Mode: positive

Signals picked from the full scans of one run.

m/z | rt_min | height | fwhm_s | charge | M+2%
109.513 | 5.70 | 9.1e0 | 14 | - | -
245.874 | 5.70 | 8.1e0 | 7 | - | -
260.881 | 5.71 | 1.7e1 | 5 | - | -
579.160 | 5.71 | 1.2e1 | 14 | - | -
297.079 | 5.73 | 2.1e1 | 16 | - | -
150.037 | 5.73 | 1.8e1 | 4 | - | -
156.990 | 5.73 | 1.3e1 | 8 | - | -
106.903 | 5.73 | 9.1e0 | 8 | - | -
777.332 | 5.75 | 3.9e1 | 5 | - | -
138.129 | 5.75 | 2.2e1 | 4 | - | -
236.937 | 5.75 | 1.4e1 | 16 | - | -
301.854 | 5.75 | 1.4e1 | 11 | - | -
313.903 | 5.75 | 1.4e1 | 10 | - | -
130.967 | 5.76 | 3.7e1 | 26 | - | -
603.281 | 5.76 | 3.2e1 | 6 | - | -
187.925 | 5.76 | 3.0e1 | 28 | - | -
209.155 | 5.76 | 2.8e1 | 8 | - | -
128.030 | 5.76 | 8.1e0 | 14 | - | -
155.007 | 5.78 | 1.9e1 | 6 | - | -
144.988 | 5.78 | 1.2e1 | 8 | - | -
158.006 | 5.78 | 1.2e1 | 9 | - | -
625.172 | 5.80 | 1.8e1 | 11 | - | -
126.965 | 5.80 | 1.6e1 | 27 | - | -
236.941 | 5.80 | 1.4e1 | 12 | - | -
117.933 | 5.80 | 1.4e1 | 13 | - | -
155.971 | 5.80 | 1.1e1 | 6 | - | -
139.986 | 5.82 | 4.3e1 | 11 | - | -
110.975 | 5.82 | 1.6e1 | 13 | - | -
737.317 | 5.83 | 1.2e1 | 6 | - | -
236.167 | 5.85 | 1.3e1 | 7 | - | -
103.961 | 5.85 | 1.1e1 | 6 | - | -
382.838 | 5.85 | 8.1e0 | 9 | - | -
154.967 | 5.87 | 3.9e1 | 24 | - | -
439.190 | 5.88 | 3.4e1 | 4 | - | -
191.140 | 5.88 | 2.4e1 | 10 | - | -
187.921 | 5.90 | 3.1e1 | 7 | - | -
142.991 | 5.90 | 3.0e1 | 17 | - | -
108.903 | 5.90 | 8.1e0 | 8 | - | -
297.079 | 5.92 | 2.1e1 | 16 | - | -
109.967 | 5.92 | 1.9e1 | 32 | - | -
281.043 | 5.92 | 1.6e1 | 7 | - | -
149.929 | 5.92 | 1.3e1 | 13 | - | -
185.984 | 5.93 | 2.0e1 | 48 | - | -
100.955 | 5.93 | 1.6e1 | 7 | - | -
100.274 | 5.93 | 7.1e0 | 7 | - | -
112.014 | 5.95 | 3.8e1 | 6 | - | -
178.989 | 5.95 | 3.0e1 | 40 | - | -
184.926 | 5.95 | 2.2e1 | 12 | - | -
185.926 | 5.95 | 2.2e1 | 9 | - | -
111.521 | 5.95 | 1.9e1 | 7 | - | -
102.965 | 5.95 | 7.1e0 | 9 | - | -
223.064 | 5.95 | 6.7e0 | 14 | - | -
241.878 | 5.95 | 6.3e0 | 6 | - | -
146.064 | 5.95 | 6.1e0 | 16 | - | -
368.649 | 5.97 | 4.4e1 | 4 | - | -
732.267 | 5.97 | 3.5e1 | 4 | - | -
753.298 | 5.97 | 2.1e1 | 8 | - | -
102.506 | 5.97 | 1.7e1 | 35 | - | -
133.931 | 5.97 | 8.1e0 | 8 | - | -
395.606 | 5.99 | 4.1e1 | 3 | - | -
101.099 | 5.99 | 8.5e0 | 5 | - | -
106.911 | 5.99 | 7.0e0 | 10 | - | -
153.126 | 6.00 | 8.1e0 | 12 | - | -
119.956 | 6.02 | 1.6e1 | 6 | - | -
185.979 | 6.04 | 2.3e1 | 4 | - | -
108.959 | 6.04 | 2.3e1 | 11 | - | -
153.129 | 6.04 | 1.6e1 | 11 | - | -
159.967 | 6.04 | 1.5e1 | 7 | - | -
298.865 | 6.04 | 1.4e1 | 8 | - | -
155.968 | 6.04 | 1.4e1 | 7 | - | -
189.929 | 6.05 | 1.5e1 | 13 | - | -
100.476 | 6.05 | 1.4e1 | 7 | - | -
223.988 | 6.05 | 1.1e1 | 27 | - | -
403.766 | 6.07 | 9.1e0 | 7 | - | -
130.968 | 6.09 | 3.5e1 | 32 | - | -
182.962 | 6.09 | 3.2e1 | 29 | - | -
181.922 | 6.09 | 1.5e1 | 10 | - | -
171.147 | 6.09 | 7.1e0 | 8 | - | -
128.034 | 6.09 | 7.1e0 | 7 | - | -
663.280 | 6.09 | 6.1e0 | 7 | - | -
187.922 | 6.10 | 3.4e1 | 26 | - | -
267.891 | 6.10 | 2.2e1 | 8 | - | -
185.922 | 6.10 | 1.6e1 | 4 | - | -
127.041 | 6.10 | 5.1e0 | 7 | - | -
149.934 | 6.14 | 2.2e1 | 21 | - | -
639.423 | 6.14 | 1.9e1 | 4 | - | -
243.882 | 6.14 | 1.8e1 | 15 | - | -
851.460 | 6.16 | 2.4e1 | 7 | - | -
102.508 | 6.16 | 1.9e1 | 12 | - | -
182.960 | 6.17 | 3.0e1 | 18 | - | -
833.458 | 6.17 | 2.7e1 | 7 | - | -
142.962 | 6.17 | 1.7e1 | 17 | - | -
304.847 | 6.17 | 1.5e1 | 8 | - | -
102.011 | 6.17 | 9.5e0 | 6 | - | -
195.913 | 6.17 | 9.1e0 | 6 | - | -
101.349 | 6.17 | 4.1e0 | 5 | - | -
543.208 | 6.19 | 2.9e1 | 7 | - | -
595.149 | 6.19 | 8.1e0 | 6 | - | -
147.931 | 6.21 | 2.2e1 | 24 | - | -
183.923 | 6.21 | 1.4e1 | 19 | - | -
291.888 | 6.21 | 1.0e1 | 7 | - | -
252.861 | 6.21 | 9.1e0 | 9 | - | -
114.967 | 6.22 | 2.9e1 | 36 | - | -
110.950 | 6.22 | 6.1e0 | 7 | - | -
391.279 | 6.24 | 1.3e1 | 10 | - | -
171.152 | 6.26 | 1.0e1 | 5 | - | -
142.989 | 6.27 | 2.8e1 | 10 | - | -
195.918 | 6.27 | 9.1e0 | 7 | - | -
108.961 | 6.29 | 2.9e1 | 40 | - | -
181.926 | 6.29 | 2.1e1 | 15 | - | -
267.897 | 6.29 | 2.0e1 | 12 | - | -
155.002 | 6.29 | 1.9e1 | 14 | - | -
106.907 | 6.29 | 7.1e0 | 10 | - | -
813.423 | 6.31 | 1.7e1 | 7 | - | -
300.862 | 6.31 | 1.5e1 | 14 | - | -
118.962 | 6.31 | 1.3e1 | 7 | - | -
100.368 | 6.31 | 8.8e0 | 10 | - | -
383.832 | 6.31 | 7.8e0 | 8 | - | -
102.506 | 6.33 | 1.8e1 | 3 | - | -
211.427 | 6.33 | 1.1e1 | 12 | - | -
331.814 | 6.33 | 6.1e0 | 7 | - | -
142.960 | 6.34 | 1.4e1 | 6 | - | -
147.955 | 6.34 | 9.1e0 | 6 | - | -
187.927 | 6.36 | 3.1e1 | 15 | - | -
161.969 | 6.36 | 9.1e0 | 10 | - | -
185.984 | 6.38 | 2.5e1 | 6 | - | -
116.961 | 6.38 | 1.8e1 | 11 | - | -
100.312 | 6.38 | 1.0e1 | 15 | - | -
144.963 | 6.39 | 1.3e1 | 8 | - | -
158.005 | 6.39 | 1.3e1 | 7 | - | -
126.964 | 6.39 | 1.3e1 | 10 | - | -
102.006 | 6.39 | 1.0e1 | 10 | - | -
103.965 | 6.39 | 1.0e1 | 11 | - | -
187.984 | 6.39 | 1.0e1 | 21 | - | -
272.870 | 6.41 | 1.3e1 | 8 | - | -
250.856 | 6.41 | 1.1e1 | 12 | - | -
332.839 | 6.43 | 7.1e0 | 10 | - | -
171.148 | 6.43 | 7.1e0 | 5 | - | -
258.850 | 6.46 | 9.5e0 | 9 | - | -
111.521 | 6.48 | 2.7e1 | 5 | - | -
159.963 | 6.48 | 1.3e1 | 5 | - | -
100.453 | 6.48 | 1.0e1 | 12 | - | -
221.082 | 6.48 | 6.1e0 | 8 | - | -
114.972 | 6.50 | 2.3e1 | 17 | - | -
236.935 | 6.50 | 8.6e0 | 9 | - | -
121.960 | 6.50 | 7.1e0 | 7 | - | -
128.955 | 6.51 | 3.0e1 | 15 | - | -
153.959 | 6.51 | 2.3e1 | 23 | - | -
185.986 | 6.51 | 2.0e1 | 15 | - | -
126.967 | 6.51 | 1.6e1 | 9 | - | -
135.927 | 6.51 | 7.1e0 | 7 | - | -
149.988 | 6.51 | 6.1e0 | 11 | - | -
124.958 | 6.53 | 1.9e1 | 67 | - | -
153.961 | 6.55 | 1.8e1 | 13 | - | -
250.863 | 6.55 | 1.3e1 | 7 | - | -
133.928 | 6.55 | 7.1e0 | 12 | - | -
108.964 | 6.56 | 2.7e1 | 17 | - | -
267.893 | 6.56 | 1.9e1 | 12 | - | -
128.035 | 6.56 | 9.1e0 | 14 | - | -
109.514 | 6.56 | 9.1e0 | 14 | - | -
165.984 | 6.56 | 8.1e0 | 7 | - | -
183.921 | 6.58 | 1.3e1 | 8 | - | -
245.884 | 6.58 | 1.1e1 | 14 | - | -
103.964 | 6.58 | 1.0e1 | 15 | - | -
179.989 | 6.58 | 4.1e0 | 9 | - | -
154.966 | 6.60 | 3.8e1 | 66 | - | -
142.991 | 6.60 | 2.7e1 | 34 | - | -
184.924 | 6.60 | 2.6e1 | 55 | - | -
243.878 | 6.60 | 2.2e1 | 10 | - | -
297.079 | 6.60 | 1.9e1 | 14 | - | -
159.966 | 6.60 | 1.7e1 | 11 | - | -
223.986 | 6.60 | 1.5e1 | 18 | - | -
211.428 | 6.60 | 5.1e0 | 8 | - | -
185.924 | 6.61 | 3.0e1 | 45 | - | -
304.856 | 6.61 | 2.0e1 | 4 | - | -
187.922 | 6.63 | 3.4e1 | 6 | - | -
119.959 | 6.63 | 2.7e1 | 80 | - | -
102.958 | 6.63 | 1.5e1 | 11 | - | -
313.901 | 6.63 | 1.4e1 | 13 | - | -
153.126 | 6.63 | 1.3e1 | 34 | - | -
182.962 | 6.65 | 3.7e1 | 26 | - | -
176.959 | 6.67 | 7.1e0 | 8 | - | -
258.900 | 6.67 | 7.1e0 | 10 | - | -
181.922 | 6.68 | 2.0e1 | 14 | - | -
128.031 | 6.68 | 1.1e1 | 20 | - | -
101.170 | 6.72 | 5.6e0 | 12 | - | -
114.963 | 6.73 | 3.4e1 | 35 | - | -
158.004 | 6.73 | 1.6e1 | 8 | - | -
101.094 | 6.73 | 1.2e1 | 7 | - | -
331.184 | 6.73 | 6.1e0 | 6 | - | -
100.087 | 6.75 | 1.1e1 | 9 | - | -
211.425 | 6.75 | 9.1e0 | 6 | - | -
103.967 | 6.75 | 8.3e0 | 7 | - | -
102.010 | 6.77 | 1.0e1 | 14 | - | -
650.157 | 6.77 | 7.1e0 | 6 | - | -
158.000 | 6.78 | 1.5e1 | 11 | - | -
161.968 | 6.78 | 1.2e1 | 13 | - | -
295.875 | 6.78 | 1.0e1 | 11 | - | -
298.849 | 6.80 | 1.5e1 | 8 | - | -
187.981 | 6.80 | 1.1e1 | 14 | - | -
